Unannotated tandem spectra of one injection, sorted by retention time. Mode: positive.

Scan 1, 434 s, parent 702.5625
71.089 0.05; 85.104 0.10; 89.063 0.49; 99.121 0.07; 113.135 0.07; 127.153 0.10; 131.075 0.07; 133.091 1.00; 134.094 0.07; 161.124 0.06; 175.101 0.05; 177.118 0.47; 178.123 0.04; 221.146 0.15; 265.172 0.06; 271.272 0.06; 315.302 0.09; 365.147 0.08; 503.323 0.09; 685.533 0.30; 686.541 0.07; 702.564 0.48

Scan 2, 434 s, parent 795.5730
133.090 0.01; 793.560 0.01; 795.573 1.00

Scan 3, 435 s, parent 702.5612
71.089 0.06; 85.105 0.13; 89.063 0.49; 111.121 0.05; 113.136 0.06; 117.096 0.08; 127.152 0.07; 133.091 1.00; 134.094 0.09; 161.122 0.05; 175.104 0.06; 177.118 0.58; 178.123 0.06; 221.146 0.19; 265.174 0.07; 271.271 0.08; 309.201 0.06; 315.301 0.10; 503.321 0.09; 685.535 0.30; 686.540 0.15; 702.561 0.54

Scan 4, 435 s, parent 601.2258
85.105 0.01; 89.063 0.04; 133.090 0.06; 144.084 0.01; 149.065 0.01; 163.079 0.01; 177.118 0.02; 221.144 0.01; 233.087 0.21; 234.090 0.03; 261.118 0.01; 365.148 0.02; 381.107 0.24; 382.112 0.06; 383.111 0.01; 407.072 0.01; 409.138 0.01; 421.140 0.01; 479.184 0.12; 480.188 0.04; 599.381 0.02; 601.225 1.00

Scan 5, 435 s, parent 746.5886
71.090 0.06; 85.104 0.08; 87.048 0.05; 89.063 0.34; 99.122 0.06; 113.136 0.09; 117.095 0.10; 127.152 0.08; 133.091 1.00; 134.095 0.07; 175.101 0.05; 177.118 0.53; 178.121 0.05; 221.146 0.17; 265.176 0.06; 271.272 0.06; 309.201 0.06; 315.299 0.11; 547.355 0.07; 729.562 0.27; 730.568 0.12; 746.590 0.68

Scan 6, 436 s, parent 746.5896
85.105 0.16; 87.048 0.05; 89.063 0.48; 99.121 0.06; 113.137 0.07; 117.095 0.08; 127.153 0.08; 131.075 0.05; 133.091 1.00; 134.094 0.07; 161.122 0.05; 175.103 0.04; 177.118 0.56; 178.124 0.07; 183.218 0.04; 221.145 0.13; 271.271 0.07; 315.297 0.10; 547.352 0.07; 729.561 0.27; 730.565 0.10; 746.590 0.60

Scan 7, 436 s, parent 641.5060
71.087 0.06; 85.105 0.15; 87.048 0.05; 89.063 0.76; 99.121 0.04; 113.135 0.08; 117.095 0.06; 127.152 0.06; 131.076 0.07; 133.091 1.00; 134.093 0.04; 177.118 0.47; 178.119 0.04; 183.218 0.04; 221.146 0.12; 318.219 0.03; 340.227 0.04; 425.363 0.03; 459.304 0.06; 472.316 0.05; 638.443 0.05; 639.429 0.23

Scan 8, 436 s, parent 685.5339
71.089 0.05; 85.105 0.16; 89.063 0.48; 99.121 0.04; 111.121 0.07; 113.137 0.07; 117.094 0.07; 127.153 0.05; 133.091 1.00; 134.095 0.09; 175.102 0.04; 177.119 0.48; 178.122 0.04; 221.145 0.09; 227.248 0.05; 315.300 0.05; 355.292 0.06; 503.327 0.05; 619.457 0.04; 682.464 0.04; 683.458 0.15; 685.536 0.05

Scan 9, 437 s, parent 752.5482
751.545 1.00; 752.549 0.39

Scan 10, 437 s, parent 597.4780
71.089 0.08; 85.104 0.14; 87.048 0.04; 89.063 0.63; 111.120 0.05; 113.136 0.09; 117.095 0.07; 127.152 0.08; 133.091 1.00; 134.094 0.06; 149.065 0.11; 163.082 0.07; 177.119 0.42; 178.122 0.06; 221.147 0.06; 233.087 0.11; 271.272 0.04; 333.198 0.05; 381.109 0.18; 415.266 0.06; 479.183 0.05; 595.402 0.18

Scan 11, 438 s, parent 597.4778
71.090 0.10; 85.105 0.22; 87.048 0.04; 89.064 0.63; 90.066 0.04; 99.120 0.05; 113.136 0.06; 117.096 0.04; 127.152 0.04; 131.074 0.03; 133.090 1.00; 134.094 0.09; 163.080 0.04; 177.118 0.36; 178.120 0.04; 221.146 0.10; 362.245 0.04; 371.242 0.04; 381.107 0.08; 415.271 0.04; 428.289 0.04; 595.400 0.13

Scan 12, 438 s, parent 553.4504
71.089 0.09; 85.104 0.15; 89.063 0.74; 90.067 0.07; 99.120 0.06; 111.122 0.07; 113.137 0.05; 117.097 0.05; 125.137 0.06; 127.153 0.04; 133.090 1.00; 134.095 0.09; 144.084 0.05; 177.118 0.45; 221.145 0.07; 289.170 0.06; 327.212 0.05; 333.198 0.06; 340.230 0.04; 371.238 0.06; 384.759 0.05; 551.376 0.32

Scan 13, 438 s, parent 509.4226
71.091 0.07; 73.069 0.08; 85.104 0.27; 89.063 0.71; 90.067 0.04; 97.105 0.05; 111.123 0.07; 125.138 0.04; 133.091 1.00; 134.094 0.11; 177.117 0.42; 207.061 0.05; 239.155 0.05; 274.188 0.08; 289.171 0.07; 327.211 0.09; 333.198 0.07; 362.247 0.05; 377.234 0.04; 465.398 0.06; 507.293 0.05; 507.344 0.42

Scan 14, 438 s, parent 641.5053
71.089 0.07; 85.104 0.16; 89.063 0.58; 111.121 0.06; 113.138 0.07; 117.094 0.07; 127.153 0.06; 131.075 0.04; 133.090 1.00; 134.095 0.07; 175.102 0.05; 177.118 0.56; 221.149 0.10; 227.246 0.04; 271.275 0.06; 315.302 0.05; 340.232 0.04; 459.294 0.07; 592.406 0.05; 638.435 0.04; 639.433 0.06; 641.505 0.05

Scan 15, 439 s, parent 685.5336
71.090 0.05; 85.105 0.14; 87.047 0.08; 89.063 0.53; 90.067 0.05; 99.121 0.06; 113.137 0.06; 117.095 0.05; 127.153 0.08; 131.076 0.07; 133.091 1.00; 134.095 0.08; 175.102 0.06; 177.118 0.52; 183.217 0.08; 221.147 0.10; 227.243 0.05; 315.299 0.06; 355.293 0.05; 384.262 0.05; 503.321 0.05; 685.535 0.05

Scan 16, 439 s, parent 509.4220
71.089 0.13; 85.105 0.26; 89.063 1.00; 97.105 0.05; 107.074 0.05; 113.137 0.05; 117.094 0.06; 133.091 0.82; 134.094 0.12; 177.118 0.41; 178.119 0.05; 221.148 0.05; 239.159 0.06; 251.090 0.05; 274.188 0.05; 289.171 0.10; 327.212 0.14; 333.199 0.06; 340.229 0.08; 377.223 0.06; 507.344 0.15; 509.420 0.05

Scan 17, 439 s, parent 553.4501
71.089 0.08; 85.105 0.18; 87.048 0.05; 89.064 0.71; 111.121 0.05; 113.136 0.05; 117.094 0.07; 125.137 0.03; 127.153 0.05; 133.090 1.00; 134.093 0.06; 144.083 0.03; 177.119 0.33; 178.121 0.07; 221.146 0.06; 283.185 0.04; 318.216 0.04; 327.218 0.03; 333.202 0.05; 371.242 0.05; 509.423 0.03; 551.374 0.11

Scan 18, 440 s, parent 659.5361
85.105 0.10; 87.048 0.04; 89.063 0.42; 99.121 0.05; 113.136 0.09; 117.095 0.05; 127.153 0.08; 131.074 0.04; 133.090 1.00; 134.094 0.09; 175.104 0.04; 177.118 0.50; 183.217 0.07; 221.146 0.17; 227.245 0.06; 265.174 0.05; 271.273 0.10; 315.300 0.08; 459.297 0.13; 641.506 0.29; 642.508 0.10; 659.537 0.14

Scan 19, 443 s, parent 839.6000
89.063 0.01; 133.090 0.01; 177.117 0.01; 835.648 0.01; 836.651 0.01; 839.600 1.00

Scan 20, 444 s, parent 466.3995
71.089 0.12; 85.104 0.25; 87.048 0.05; 89.063 1.00; 90.067 0.07; 99.121 0.05; 107.076 0.04; 111.118 0.05; 133.091 0.81; 134.094 0.05; 144.081 0.05; 177.118 0.28; 195.128 0.07; 221.145 0.06; 230.159 0.06; 239.154 0.06; 283.186 0.16; 289.170 0.06; 296.200 0.06; 333.199 0.07; 375.210 0.05; 377.226 0.06

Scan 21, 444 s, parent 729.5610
71.089 0.07; 85.104 0.16; 87.047 0.07; 89.063 0.60; 90.066 0.04; 99.121 0.06; 113.136 0.05; 117.095 0.09; 127.152 0.06; 131.074 0.07; 133.090 1.00; 134.093 0.07; 141.168 0.05; 161.124 0.04; 175.101 0.05; 177.118 0.49; 183.217 0.19; 221.144 0.11; 227.244 0.05; 271.271 0.09; 315.299 0.07; 729.566 0.05

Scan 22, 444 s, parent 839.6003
89.063 0.01; 133.091 0.01; 177.118 0.01; 835.644 0.01; 836.655 0.01; 839.600 1.00

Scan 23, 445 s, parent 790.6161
85.105 0.08; 87.048 0.06; 89.063 0.47; 99.121 0.05; 113.137 0.09; 117.096 0.06; 127.152 0.07; 131.074 0.07; 133.090 1.00; 134.094 0.07; 141.169 0.05; 161.123 0.05; 177.118 0.55; 183.216 0.22; 221.146 0.14; 227.246 0.09; 265.174 0.08; 271.271 0.12; 315.301 0.12; 773.588 0.24; 774.590 0.15; 790.617 0.66

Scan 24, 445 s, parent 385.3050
145.022 0.03; 161.071 0.06; 163.032 0.06; 181.044 0.04; 183.082 0.03; 189.049 0.04; 207.061 0.17; 225.071 0.04; 233.075 0.10; 251.088 0.23; 252.094 0.03; 271.140 0.03; 277.105 0.19; 293.154 0.04; 295.114 0.03; 296.202 0.04; 321.131 0.05; 362.245 0.12; 362.745 0.04; 363.248 0.03; 365.158 0.07; 385.306 1.00

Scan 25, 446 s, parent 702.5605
71.089 0.06; 85.105 0.10; 87.048 0.04; 89.063 0.54; 99.121 0.06; 113.136 0.07; 117.096 0.09; 127.152 0.11; 131.075 0.05; 133.091 1.00; 134.094 0.06; 177.118 0.57; 183.217 0.16; 221.145 0.13; 227.245 0.07; 265.173 0.05; 271.273 0.09; 315.300 0.08; 503.323 0.09; 685.534 0.24; 686.536 0.10; 702.562 0.40

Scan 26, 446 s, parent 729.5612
71.090 0.05; 85.104 0.10; 87.048 0.08; 89.063 0.57; 99.121 0.04; 113.137 0.06; 117.095 0.11; 127.152 0.06; 133.090 1.00; 134.094 0.09; 175.102 0.04; 177.118 0.50; 178.120 0.04; 183.217 0.17; 221.146 0.08; 227.244 0.07; 265.176 0.04; 271.273 0.09; 315.299 0.08; 663.488 0.04; 680.454 0.06; 695.425 0.07

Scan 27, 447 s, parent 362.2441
89.026 0.07; 89.064 0.03; 161.069 0.04; 163.034 0.06; 181.043 0.07; 183.083 0.05; 189.049 0.04; 205.097 0.05; 207.060 0.17; 227.114 0.03; 233.077 0.18; 249.127 0.04; 251.088 0.25; 271.138 0.07; 274.190 0.05; 277.105 0.20; 278.109 0.03; 318.218 0.04; 321.132 0.10; 340.229 0.16; 340.732 0.06; 362.245 1.00

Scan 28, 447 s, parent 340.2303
105.037 0.26; 145.023 0.05; 161.072 0.05; 163.032 0.06; 163.080 0.19; 181.043 0.04; 183.085 0.07; 189.049 0.07; 205.098 0.08; 207.061 0.15; 225.074 0.04; 227.114 0.07; 233.078 0.15; 249.124 0.09; 251.088 0.29; 277.104 0.20; 298.280 0.03; 303.120 0.04; 318.217 0.16; 318.718 0.07; 321.131 0.11; 340.231 1.00

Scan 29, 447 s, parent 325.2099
128.989 0.01; 147.039 0.02; 179.005 0.03; 205.024 0.02; 215.024 0.02; 249.046 0.03; 269.145 0.10; 270.145 0.02; 277.134 0.01; 293.074 0.02; 325.210 1.00

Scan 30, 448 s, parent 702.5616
85.105 0.10; 89.063 0.50; 113.136 0.05; 117.095 0.07; 127.153 0.08; 131.075 0.04; 133.091 1.00; 134.094 0.06; 175.103 0.05; 177.118 0.47; 178.122 0.04; 183.217 0.18; 221.145 0.14; 227.244 0.08; 265.173 0.04; 271.273 0.11; 309.200 0.04; 315.300 0.10; 503.326 0.10; 685.533 0.25; 686.537 0.08; 702.561 0.40

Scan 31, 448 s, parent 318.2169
105.038 0.09; 106.040 0.06; 139.057 0.07; 145.022 0.07; 149.065 0.24; 150.069 0.17; 161.069 0.15; 163.033 0.15; 181.045 0.10; 183.083 0.11; 189.052 0.09; 205.100 0.05; 207.061 0.31; 225.073 0.08; 227.114 0.10; 233.078 0.19; 251.088 0.43; 252.092 0.05; 277.108 0.22; 296.202 0.11; 296.705 0.07; 318.218 1.00

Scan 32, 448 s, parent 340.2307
105.038 0.29; 109.105 0.08; 142.165 0.10; 161.072 0.17; 163.031 0.10; 163.081 0.32; 181.045 0.12; 189.050 0.08; 205.099 0.08; 207.061 0.28; 233.076 0.17; 249.124 0.08; 251.089 0.27; 277.105 0.28; 280.273 0.43; 281.276 0.08; 298.285 0.56; 299.287 0.12; 318.218 0.20; 318.717 0.08; 321.134 0.14; 340.231 1.00

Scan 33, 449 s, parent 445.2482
179.074 0.05; 259.044 0.04; 315.108 0.05; 333.119 0.03; 389.184 0.07; 443.350 1.00; 445.248 0.15

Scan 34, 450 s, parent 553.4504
71.089 0.09; 85.105 0.15; 89.063 0.71; 99.120 0.05; 113.137 0.06; 117.096 0.07; 133.091 1.00; 134.094 0.09; 177.119 0.38; 180.996 0.04; 183.218 0.12; 221.148 0.07; 271.272 0.04; 283.184 0.05; 296.205 0.05; 315.300 0.04; 318.218 0.04; 327.214 0.05; 340.231 0.55; 340.733 0.21; 341.232 0.05; 371.241 0.09

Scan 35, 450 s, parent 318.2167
105.036 0.16; 106.041 0.08; 139.057 0.08; 145.022 0.06; 149.065 0.31; 150.068 0.22; 161.070 0.20; 163.034 0.17; 181.045 0.14; 183.084 0.15; 189.050 0.10; 205.099 0.10; 207.060 0.36; 225.070 0.08; 227.113 0.16; 233.077 0.28; 251.089 0.46; 274.187 0.07; 277.106 0.37; 296.203 0.12; 296.706 0.07; 318.218 1.00

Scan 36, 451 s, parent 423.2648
134.989 0.11; 153.000 0.49; 162.985 0.37; 180.996 1.00; 181.999 0.04; 199.007 0.15; 237.060 0.04

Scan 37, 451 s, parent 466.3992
71.089 0.15; 85.105 0.24; 87.046 0.05; 89.063 1.00; 90.068 0.04; 99.119 0.05; 107.078 0.05; 127.153 0.04; 133.091 0.80; 134.094 0.07; 152.999 0.05; 162.985 0.10; 177.118 0.30; 180.995 0.49; 183.215 0.06; 195.131 0.04; 199.008 0.10; 237.066 0.04; 239.153 0.10; 252.176 0.22; 283.184 0.13; 431.253 0.04

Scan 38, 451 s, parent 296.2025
81.073 0.09; 95.088 0.09; 105.074 0.06; 107.089 0.07; 139.058 0.14; 145.021 0.14; 148.061 0.11; 161.071 0.39; 163.033 0.22; 181.045 0.18; 183.083 0.20; 189.050 0.24; 205.096 0.19; 207.060 0.40; 225.073 0.08; 228.990 0.06; 233.078 0.33; 251.086 0.76; 274.194 0.06; 275.195 0.08; 277.106 0.42; 296.205 1.00

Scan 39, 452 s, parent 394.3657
71.089 0.15; 72.092 0.07; 85.104 0.32; 89.063 0.95; 97.107 0.10; 121.104 0.08; 123.121 0.06; 131.093 0.07; 133.091 1.00; 145.104 0.08; 147.045 0.10; 147.120 0.11; 151.102 0.29; 157.106 0.10; 159.120 0.10; 177.118 0.16; 179.004 0.06; 183.217 0.10; 195.130 0.67; 196.135 0.08; 377.339 0.16; 391.766 0.09

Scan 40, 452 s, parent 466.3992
71.090 0.11; 83.088 0.04; 85.105 0.20; 89.064 1.00; 90.067 0.06; 97.104 0.03; 99.120 0.04; 107.088 0.04; 111.120 0.03; 127.153 0.04; 133.090 0.84; 134.094 0.06; 177.117 0.25; 180.996 0.20; 183.216 0.05; 195.129 0.05; 199.005 0.05; 239.156 0.07; 252.175 0.10; 283.183 0.14; 389.268 0.04; 421.360 0.04

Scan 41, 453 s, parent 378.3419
71.090 0.14; 81.074 0.04; 85.105 0.38; 89.063 1.00; 90.067 0.05; 107.074 0.09; 133.091 0.67; 145.107 0.07; 151.101 0.07; 159.120 0.11; 177.116 0.09; 183.215 0.06; 195.128 0.33; 230.159 0.06; 251.044 0.04

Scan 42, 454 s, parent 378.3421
69.074 0.04; 71.088 0.18; 85.105 0.27; 89.063 1.00; 95.090 0.06; 105.037 0.06; 107.075 0.08; 113.135 0.05; 133.091 0.46; 134.093 0.10; 147.120 0.04; 149.062 0.07; 151.100 0.14; 159.122 0.06; 177.119 0.07; 195.128 0.22; 196.131 0.05

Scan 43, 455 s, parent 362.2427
105.038 0.14; 149.065 0.05; 163.034 0.12; 163.080 0.27; 181.045 0.09; 183.088 0.07; 189.048 0.06; 205.088 0.06; 207.060 0.18; 225.073 0.09; 227.111 0.07; 233.077 0.21; 249.127 0.14; 251.088 0.28; 271.137 0.13; 277.104 0.23; 293.207 0.05; 303.125 0.06; 321.133 0.17; 340.232 0.17; 340.727 0.09; 362.245 1.00

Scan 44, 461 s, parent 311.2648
105.038 0.28; 121.104 0.04; 149.064 1.00; 309.143 0.04; 311.262 0.20

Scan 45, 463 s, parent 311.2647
93.073 0.06; 105.037 0.58; 121.105 0.04; 149.064 1.00; 311.265 0.23

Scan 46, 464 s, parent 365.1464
98.979 0.04; 112.996 0.05; 127.115 0.08; 145.128 0.04; 197.017 0.05; 201.087 0.09; 215.031 0.05; 219.093 0.06; 237.107 0.31; 275.125 0.08; 293.137 0.08; 365.147 1.00

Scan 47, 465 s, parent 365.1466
105.036 0.04; 127.116 0.05; 151.100 0.04; 183.072 0.05; 201.086 0.05; 201.155 0.08; 219.098 0.11; 237.107 0.29; 243.102 0.05; 293.140 0.04; 303.197 0.05; 365.146 1.00

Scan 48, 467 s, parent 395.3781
81.074 0.20; 95.089 0.30; 105.074 0.31; 107.089 0.21; 109.104 0.18; 117.074 0.13; 119.089 0.23; 123.120 0.21; 131.089 0.35; 133.104 0.54; 135.120 0.14; 143.090 0.15; 145.105 1.00; 147.121 0.52; 157.106 0.30; 159.121 0.95; 161.138 0.20; 173.138 0.29; 199.154 0.21; 213.170 0.22; 255.219 0.13; 395.378 0.70

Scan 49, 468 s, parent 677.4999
337.114 0.15; 338.117 0.03; 365.146 0.28; 366.150 0.05; 367.151 0.01; 631.403 0.01; 632.415 0.01; 675.432 0.01; 675.481 0.01; 677.500 1.00

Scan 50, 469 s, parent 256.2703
88.079 0.05; 89.084 0.02; 100.080 0.02; 102.094 0.12; 105.035 0.02; 116.111 0.03; 130.128 0.03; 256.271 1.00

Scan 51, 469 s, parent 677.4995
337.114 0.19; 338.117 0.03; 365.146 0.34; 366.149 0.07; 367.153 0.01; 631.404 0.01; 675.469 0.01; 677.500 1.00

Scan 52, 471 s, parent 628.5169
83.092 0.06; 85.104 0.11; 89.063 0.55; 105.038 0.07; 127.151 0.10; 133.090 1.00; 177.116 0.42; 178.123 0.07; 197.232 0.13; 221.143 0.12; 261.116 0.07; 285.286 0.09; 317.180 0.07; 329.315 0.09; 337.113 0.10; 371.241 0.07; 415.261 0.14; 416.269 0.11; 611.491 0.24; 612.489 0.10; 625.438 0.09; 628.520 0.23

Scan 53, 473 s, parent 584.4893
85.103 0.15; 89.063 0.56; 99.119 0.09; 133.089 1.00; 141.168 0.09; 177.116 0.30; 197.232 0.11; 211.068 0.07; 221.144 0.13; 241.259 0.10; 270.321 0.20; 327.208 0.10; 329.319 0.12; 371.240 0.23; 372.243 0.12; 483.381 0.23; 484.381 0.16; 558.034 0.08; 567.470 0.23; 568.470 0.16; 581.354 0.08; 582.403 0.10

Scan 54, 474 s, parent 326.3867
85.102 0.02; 186.228 0.22; 187.231 0.04; 326.388 1.00

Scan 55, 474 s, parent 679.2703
337.113 0.49; 338.117 0.12; 365.146 1.00; 366.148 0.20; 367.151 0.03; 677.500 0.94

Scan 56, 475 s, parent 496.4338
89.062 1.00; 133.090 0.85; 177.117 0.59; 283.185 0.40; 477.347 0.37; 493.347 0.46; 494.363 0.22; 494.579 0.76

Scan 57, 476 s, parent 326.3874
186.226 0.23; 251.091 0.03; 326.387 1.00

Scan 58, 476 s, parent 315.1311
105.037 0.32; 106.039 0.02; 149.063 1.00; 150.068 0.12

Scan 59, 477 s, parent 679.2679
337.113 0.52; 338.116 0.11; 365.146 1.00; 366.149 0.26; 367.148 0.02; 677.499 0.56

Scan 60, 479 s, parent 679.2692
337.113 0.48; 338.118 0.08; 365.092 0.03; 365.145 1.00; 366.148 0.21; 367.154 0.03; 677.435 0.02; 677.499 0.25

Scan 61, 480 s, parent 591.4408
411.373 1.00; 412.376 0.31; 413.379 0.05; 429.383 0.04; 589.444 0.13

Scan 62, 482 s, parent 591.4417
411.372 1.00; 412.376 0.32; 413.378 0.06; 429.384 0.04; 589.443 0.28; 591.444 0.03

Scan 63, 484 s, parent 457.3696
121.103 0.05; 133.104 0.04; 135.119 0.03; 149.135 0.03; 161.136 0.02; 173.137 0.04; 175.151 0.05; 187.152 0.02; 193.162 0.05; 203.146 0.02; 215.146 0.03; 259.212 0.02; 283.212 0.04; 403.346 0.04; 419.343 0.03; 421.357 0.39; 422.362 0.11; 437.352 0.16; 438.356 0.03; 439.366 0.17; 440.366 0.04; 455.363 1.00

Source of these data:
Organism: Homo sapiens
Acquired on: maXis
Preparation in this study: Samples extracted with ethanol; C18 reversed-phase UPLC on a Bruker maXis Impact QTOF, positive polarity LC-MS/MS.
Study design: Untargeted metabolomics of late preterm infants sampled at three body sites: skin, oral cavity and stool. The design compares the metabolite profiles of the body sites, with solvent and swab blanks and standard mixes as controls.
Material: oral cavity swab
Method: C18 RP-UPLC maXis Impact positive mode
Clinical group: healthy late preterm infant
Accession: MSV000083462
